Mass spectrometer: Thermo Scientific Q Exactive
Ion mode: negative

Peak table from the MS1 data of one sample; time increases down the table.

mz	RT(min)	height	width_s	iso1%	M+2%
173.118	2.83	3.6e4	36	-	-
176.002	2.83	2.9e4	6	-	-
138.860	2.84	6.8e4	29	-	-
314.946	2.84	4.8e4	28	-	-
164.984	2.84	4.1e4	24	-	-
159.869	2.84	3.3e4	23	-	-
187.042	2.85	2.8e4	6	-	-
140.963	2.86	2.8e5	4	-	-
155.874	2.86	2.2e5	22	-	-
143.021	2.86	2.1e5	33	-	-
174.992	2.86	6.3e4	32	-	-
115.021	2.86	5.4e4	9	-	-
164.042	2.86	5.1e4	16	-	-
137.991	2.86	4.9e4	22	-	-
171.027	2.86	3.5e4	11	-	-
250.145	2.86	2.8e4	32	-	-
104.021	2.87	3.2e5	20	-	-
121.031	2.87	1.2e5	5	-	-
157.871	2.87	4.8e4	22	-	-
280.957	2.87	2.7e4	14	-	-
180.923	2.88	1.1e5	24	-	-
165.038	2.88	1.0e5	17	-	-
157.872	2.88	7.3e4	20	-	-
89.051	2.88	6.3e4	10	-	-
156.912	2.88	3.4e4	19	-	-
157.994	2.88	2.8e4	23	-	-
299.006	2.89	4.3e4	24	-	-
232.975	2.89	2.8e4	20	-	-
160.935	2.91	1.2e5	19	-	-
88.998	2.91	5.7e4	8	-	-
83.050	2.91	4.6e4	12	-	-
121.073	2.91	3.4e4	6	-	-
202.026	2.92	6.4e4	29	-	-
190.044	2.92	4.4e4	12	-	-
169.087	2.93	1.3e5	193	-	-
218.206	2.93	9.1e4	5	-	-
305.023	2.93	5.3e4	20	-	-
219.077	2.93	5.0e4	15	-	-
216.088	2.93	4.8e4	15	-	-
127.997	2.93	4.7e4	32	-	-
133.051	2.94	5.0e4	29	-	-
379.197	2.94	3.0e4	5	-	-
256.077	2.95	1.2e5	7	-	-
143.991	2.95	1.0e5	19	-	-
322.077	2.95	4.5e4	12	-	-
191.092	2.95	3.8e4	15	-	-
255.196	2.95	3.4e4	29	-	-
263.012	2.95	3.3e4	17	-	-
98.949	2.95	3.1e4	27	-	-
176.984	2.95	3.0e4	8	-	-
142.066	2.95	2.9e4	9	-	-
269.248	2.95	2.7e4	28	-	-
163.076	2.95	2.6e4	36	-	-
146.082	2.96	1.9e5	8	-	-
244.100	2.96	1.7e5	10	-	-
88.040	2.96	1.6e5	13	-	-
300.106	2.96	7.7e4	10	-	-
222.030	2.96	6.4e4	8	-	-
249.049	2.96	4.7e4	6	-	-
437.214	2.96	4.5e4	5	-	-
159.939	2.96	3.7e4	22	-	-
219.100	2.96	3.6e4	7	-	-
216.041	2.96	2.8e4	5	-	-
260.122	2.96	2.6e4	16	-	-
157.006	2.96	2.6e4	8	-	-
175.025	2.97	2.5e5	7	-	-
144.045	2.97	1.2e5	12	-	-
285.085	2.97	1.0e5	6	-	-
116.051	2.97	1.0e5	7	-	-
177.077	2.97	8.9e4	21	-	-
234.976	2.97	8.2e4	32	-	-
269.212	2.97	7.1e4	101	-	-
91.031	2.97	6.6e4	2	-	-
158.061	2.97	4.3e4	10	-	-
283.972	2.97	4.2e4	8	-	-
165.069	2.97	3.9e4	11	-	-
124.984	2.97	3.9e4	21	-	-
157.077	2.97	3.6e4	13	-	-
328.984	2.97	3.3e4	17	-	-
307.068	2.97	3.0e4	3	-	-
72.009	2.97	2.8e4	26	-	-
193.108	2.97	2.6e4	17	-	-
153.017	2.97	2.6e4	26	-	-
134.866	2.98	3.2e5	17	-	-
141.071	2.98	2.9e5	8	-	-
140.964	2.98	2.3e5	9	-	-
162.056	2.98	1.2e5	9	-	-
253.031	2.98	1.0e5	25	-	-
165.056	2.98	6.6e4	16	-	-
328.078	2.98	5.2e4	7	-	-
158.989	2.98	4.8e4	31	-	-
235.974	2.98	4.2e4	33	-	-
215.051	2.98	3.8e4	31	-	-
197.082	2.98	3.6e4	51	-	-
260.059	2.98	3.1e4	4	-	-
120.038	2.98	3.1e4	15	-	-
127.897	2.99	2.4e5	36	-	-
179.038	2.99	1.3e5	26	-	-
182.922	2.99	4.1e4	16	-	-
166.014	2.99	3.2e4	29	-	-
255.981	2.99	2.9e4	8	-	-
214.022	2.99	2.7e4	8	-	-
95.980	2.99	2.6e4	10	-	-
181.009	3.00	6.3e4	22	-	-
148.906	3.00	4.0e4	26	-	-
118.066	3.00	3.5e4	10	-	-
286.974	3.00	3.3e4	17	-	-
254.852	3.00	3.1e4	3	-	-
101.981	3.00	2.9e4	11	-	-
161.036	3.00	2.7e4	13	-	-
142.998	3.01	1.4e5	9	-	-
246.981	3.01	8.5e4	18	-	-
172.106	3.01	2.7e4	25	-	-
109.030	3.01	2.6e4	5	-	-
204.970	3.02	7.4e4	14	-	-
83.001	3.02	5.3e4	10	-	-
120.987	3.02	3.5e4	4	-	-
401.097	3.02	3.5e4	8	-	-
158.127	3.02	2.6e4	6	-	-
99.020	3.03	2.8e4	22	-	-
79.957	3.04	1.3e5	2	-	-
295.050	3.04	4.9e4	10	-	-
341.076	3.04	4.1e4	8	-	-
187.107	3.04	3.5e4	148	-	-
229.144	3.05	3.3e4	21	-	-
288.013	3.07	3.1e4	5	-	-
79.957	3.08	2.8e5	2	-	-
254.015	3.08	2.1e5	29	-	-
322.069	3.08	1.2e5	8	-	-
137.036	3.08	9.5e4	38	-	-
155.108	3.08	3.9e4	172	-	-
269.964	3.08	3.0e4	4	-	-
311.975	3.08	2.8e4	4	-	-
74.024	3.09	1.6e5	41	-	-
143.915	3.09	5.4e4	30	-	-
93.046	3.09	3.6e4	9	-	-
83.001	3.10	6.8e4	24	-	-
120.987	3.10	4.3e4	45	-	-
130.040	3.11	2.4e5	5	-	-
123.964	3.11	1.5e5	4	-	-
497.172	3.11	5.7e4	6	-	-
83.050	3.11	5.3e4	17	-	-
349.080	3.11	4.2e4	10	-	-
103.957	3.11	3.7e4	15	-	-
250.145	3.11	3.6e4	79	-	-
139.040	3.11	3.4e4	74	-	-
384.088	3.12	2.3e5	8	-	-
319.094	3.12	1.6e5	12	-	-
181.029	3.12	8.2e4	9	-	-
229.108	3.12	6.9e4	14	-	-
196.073	3.12	5.9e4	8	-	-
215.103	3.12	5.4e4	10	-	-
257.103	3.12	4.9e4	18	-	-
126.020	3.12	4.6e4	11	-	-
144.992	3.12	3.9e4	34	-	-
163.061	3.12	3.4e4	11	-	-
206.049	3.12	2.9e4	4	-	-
268.997	3.12	2.6e4	7	-	-
99.006	3.13	2.2e5	18	-	-
124.052	3.13	1.5e5	4	-	-
259.073	3.13	1.4e5	14	-	-
182.997	3.13	1.2e5	8	-	-
350.109	3.13	1.1e5	8	-	-
181.014	3.13	1.0e5	8	-	-
173.093	3.13	9.3e4	5	-	-
131.084	3.13	8.0e4	5	-	-
279.094	3.13	5.7e4	5	-	-
145.062	3.13	4.2e4	10	-	-
240.090	3.13	4.2e4	7	-	-
313.086	3.13	3.6e4	5	-	-
245.066	3.13	3.6e4	9	-	-
215.129	3.13	3.6e4	15	-	-
227.092	3.13	3.2e4	31	-	-
155.046	3.13	2.6e4	6	-	-
114.936	3.14	1.2e5	21	-	-
144.030	3.14	1.2e5	12	-	-
127.077	3.14	1.1e5	11	-	-
200.020	3.14	7.2e4	5	-	-
238.091	3.14	7.1e4	6	-	-
229.071	3.14	5.0e4	8	-	-
132.030	3.14	4.4e4	5	-	-
177.040	3.14	4.2e4	26	-	-
475.190	3.14	4.1e4	5	-	-
157.025	3.14	3.9e4	6	-	-
157.014	3.14	3.7e4	6	-	-
215.067	3.14	3.6e4	7	-	-
127.051	3.14	3.6e4	20	-	-
138.056	3.14	3.5e4	6	-	-
531.084	3.14	3.2e4	5	-	-
171.066	3.15	2.4e5	10	-	-
203.092	3.15	1.4e5	11	-	-
184.958	3.15	1.4e5	8	-	-
147.021	3.15	1.0e5	4	-	-
168.981	3.15	9.3e4	5	-	-
195.033	3.15	8.9e4	5	-	-
215.056	3.15	8.4e4	7	-	-
106.981	3.15	8.0e4	12	-	-
238.088	3.15	7.0e4	8	-	-
179.056	3.15	7.0e4	10	-	-
149.045	3.15	6.4e4	8	-	-
185.022	3.15	5.8e4	5	-	-
199.969	3.15	5.4e4	7	-	-
125.097	3.15	5.1e4	81	-	-
250.068	3.15	4.9e4	5	-	-
81.953	3.15	4.7e4	12	-	-
180.981	3.15	4.2e4	8	-	-
113.036	3.15	3.6e4	29	-	-
284.062	3.15	3.4e4	4	-	-
287.114	3.15	3.4e4	12	-	-
125.036	3.15	3.2e4	153	-	-
249.022	3.16	2.0e5	7	-	-
122.976	3.16	1.9e5	10	-	-
252.055	3.16	1.9e5	6	-	-
154.966	3.16	1.7e5	6	-	-
337.044	3.16	1.3e5	7	-	-
173.057	3.16	1.2e5	7	-	-
105.019	3.16	1.1e5	7	-	-
263.113	3.16	1.1e5	7	-	-
201.113	3.16	9.7e4	11	-	-
217.108	3.16	9.4e4	17	-	-
278.070	3.16	9.3e4	6	-	-
249.098	3.16	9.0e4	7	-	-
201.040	3.16	8.5e4	8	-	-
213.077	3.16	7.7e4	48	-	-
235.082	3.16	7.2e4	6	-	-
360.071	3.16	7.1e4	6	-	-
275.114	3.16	6.2e4	28	-	-
181.017	3.16	6.0e4	5	-	-
199.038	3.16	5.7e4	15	-	-
199.061	3.16	5.5e4	8	-	-
527.133	3.16	5.4e4	8	-	-
299.092	3.16	5.2e4	5	-	-
276.054	3.16	4.9e4	6	-	-
185.045	3.16	4.7e4	10	-	-
209.049	3.16	4.7e4	5	-	-
141.092	3.16	4.5e4	26	-	-
250.039	3.16	4.2e4	5	-	-
164.000	3.16	4.2e4	13	-	-
273.098	3.16	4.1e4	10	-	-
156.030	3.16	3.9e4	5	-	-
239.023	3.16	3.9e4	6	-	-
170.046	3.16	3.9e4	8	-	-
418.000	3.16	3.7e4	5	-	-
139.015	3.16	3.4e4	35	-	-
273.000	3.16	3.4e4	8	-	-
310.996	3.16	3.2e4	6	-	-
217.035	3.16	3.1e4	5	-	-
243.087	3.16	2.8e4	6	-	-
187.061	3.17	2.9e5	11	8	-
71.013	3.17	2.5e5	9	-	-
219.087	3.17	2.2e5	8	-	-
201.077	3.17	1.9e5	17	-	-
173.045	3.17	1.9e5	33	-	-
125.007	3.17	1.7e5	8	-	-
157.050	3.17	1.6e5	34	-	-
231.087	3.17	1.5e5	23	-	-
233.103	3.17	1.1e5	20	-	-
203.056	3.17	1.0e5	9	-	-
217.072	3.17	8.9e4	9	-	-
207.956	3.17	8.2e4	5	-	-
125.004	3.17	7.9e4	9	-	-
261.098	3.17	7.8e4	8	-	-
150.023	3.17	7.6e4	8	-	-
247.082	3.17	6.0e4	9	-	-
200.986	3.17	5.7e4	5	-	-
247.119	3.17	5.0e4	12	-	-
180.030	3.17	4.6e4	9	-	-
182.046	3.17	4.5e4	6	-	-
121.072	3.17	4.4e4	26	-	-
231.081	3.17	4.1e4	4	-	-
319.140	3.17	3.9e4	16	-	-
262.002	3.17	3.9e4	4	-	-
233.066	3.17	3.2e4	6	-	-
198.992	3.17	3.0e4	2	-	-
231.051	3.17	2.7e4	4	-	-
167.046	3.17	2.7e4	8	-	-
189.077	3.18	1.8e5	11	-	-
187.025	3.18	9.2e4	6	-	-
80.965	3.18	8.3e4	9	-	-
167.002	3.18	7.1e4	7	-	-
124.991	3.18	6.5e4	8	-	-
230.103	3.18	4.0e4	11	-	-
133.014	3.18	4.0e4	20	-	-
123.045	3.18	3.5e4	37	-	-
259.082	3.18	3.5e4	6	-	-
125.024	3.18	3.3e4	18	-	-
111.082	3.18	2.7e4	13	-	-
233.030	3.18	2.6e4	13	-	-
173.082	3.19	3.2e5	11	8	-
121.972	3.19	3.9e4	11	-	-
137.987	3.19	3.0e4	5	-	-
315.181	3.19	2.6e4	67	-	-
238.039	3.20	2.1e5	7	-	-
265.083	3.20	1.8e5	9	-	-
138.971	3.20	1.1e5	21	-	-
95.980	3.20	5.9e4	37	-	-
141.056	3.20	5.9e4	142	-	-
226.027	3.20	5.4e4	10	-	-
166.018	3.20	5.2e4	7	-	-
220.028	3.20	3.5e4	13	-	-
303.108	3.20	3.0e4	5	-	-
146.054	3.20	2.9e4	18	-	-
168.030	3.20	2.9e4	6	-	-
136.892	3.21	1.5e5	14	-	-
132.094	3.21	8.6e4	34	-	-
143.035	3.21	8.1e4	35	-	-
97.029	3.21	5.8e4	180	-	-
135.895	3.21	5.2e4	13	-	-
191.020	3.22	9.9e4	55	-	-
191.056	3.22	5.9e4	18	-	-
84.022	3.22	4.4e4	64	-	-
130.072	3.22	4.1e4	10	-	-
194.997	3.22	3.7e4	8	-	-
78.959	3.22	2.8e4	25	-	-
186.077	3.22	2.6e4	14	-	-
101.061	3.23	1.6e5	87	-	-
209.012	3.23	1.1e5	11	-	-
158.009	3.23	1.1e5	15	-	-
76.970	3.23	7.5e4	33	-	-
182.009	3.23	5.4e4	18	-	-
213.186	3.23	5.0e4	85	-	-
96.977	3.23	3.8e4	36	-	-
391.197	3.23	3.1e4	68	-	-
225.023	3.23	2.8e4	7	-	-
170.080	3.23	2.5e4	20	-	-
210.008	3.24	6.1e4	10	-	-
207.051	3.24	4.7e4	11	-	-
371.020	3.24	3.7e4	8	-	-
295.050	3.24	2.8e4	20	-	-
186.103	3.25	2.3e5	179	-	-
175.061	3.25	1.9e5	24	-	-
131.084	3.25	1.6e5	33	-	-
312.172	3.25	9.5e4	49	-	-
297.243	3.25	7.2e4	106	-	-
181.966	3.25	7.1e4	38	-	-
271.228	3.25	5.2e4	79	-	-
176.984	3.25	4.3e4	39	-	-
112.052	3.25	3.6e4	26	-	-
100.040	3.25	3.6e4	41	-	-
147.021	3.26	1.9e5	16	-	-
148.024	3.26	5.4e4	15	-	-
83.001	3.26	5.3e4	6	-	-
86.025	3.26	4.8e4	32	-	-
105.046	3.26	4.0e4	106	-	-
295.264	3.26	3.1e4	59	-	-
72.009	3.27	3.3e4	73	-	-
170.082	3.27	2.9e4	22	-	-
172.106	3.27	2.6e4	9	-	-
131.035	3.28	2.7e5	71	-	-
87.045	3.28	1.5e5	81	-	-
131.071	3.28	1.4e5	82	-	-
96.045	3.28	1.1e5	16	-	-
246.005	3.28	8.7e4	8	-	-
301.217	3.28	7.5e4	44	-	-
102.028	3.28	7.2e4	20	-	-
185.154	3.28	6.8e4	78	-	-
144.958	3.28	4.3e4	16	-	-
158.127	3.28	4.0e4	71	-	-
258.921	3.28	3.5e4	25	-	-
109.030	3.28	2.9e4	32	-	-
151.076	3.28	2.7e4	48	-	-
199.170	3.29	2.4e5	84	-	-
297.153	3.29	2.3e5	64	-	-
140.035	3.29	1.9e5	17	-	-
82.030	3.29	1.4e5	74	-	-
184.025	3.29	9.7e4	15	-	-
227.202	3.29	8.9e4	99	-	-
94.030	3.29	7.6e4	26	-	-
339.200	3.29	6.8e4	50	-	-
402.359	3.29	4.8e4	50	-	-
196.011	3.29	4.5e4	38	-	-
269.248	3.29	3.6e4	69	-	-
154.940	3.29	3.0e4	69	-	-
227.129	3.29	3.0e4	129	-	-
83.050	3.30	3.9e4	7	-	-
166.984	3.30	3.1e4	42	-	-
188.046	3.30	2.7e4	13	-	-
115.077	3.31	2.6e5	82	-	-
281.248	3.31	9.3e4	101	-	-
194.906	3.31	9.2e4	36	-	-
430.390	3.31	7.9e4	60	-	-
163.076	3.31	3.3e4	75	-	-
172.142	3.31	2.6e4	36	-	-
144.075	3.31	2.6e4	24	-	-
153.017	3.31	2.6e4	41	-	-
256.236	3.32	2.6e5	104	-	-
253.086	3.32	2.1e5	19	-	-
226.075	3.32	1.1e5	25	-	-
202.072	3.32	6.4e4	27	-	-
156.005	3.32	6.0e4	61	-	-
239.129	3.32	3.5e4	29	-	-
230.103	3.32	3.1e4	5	-	-
221.155	3.32	2.9e4	9	-	-
130.957	3.32	2.9e4	11	-	-
340.924	3.32	2.8e4	29	-	-
136.991	3.33	7.7e4	85	-	-
144.111	3.33	3.1e4	65	-	-
213.113	3.34	3.2e4	67	-	-
211.134	3.35	5.1e4	132	-	-
156.001	3.37	1.4e5	69	-	-
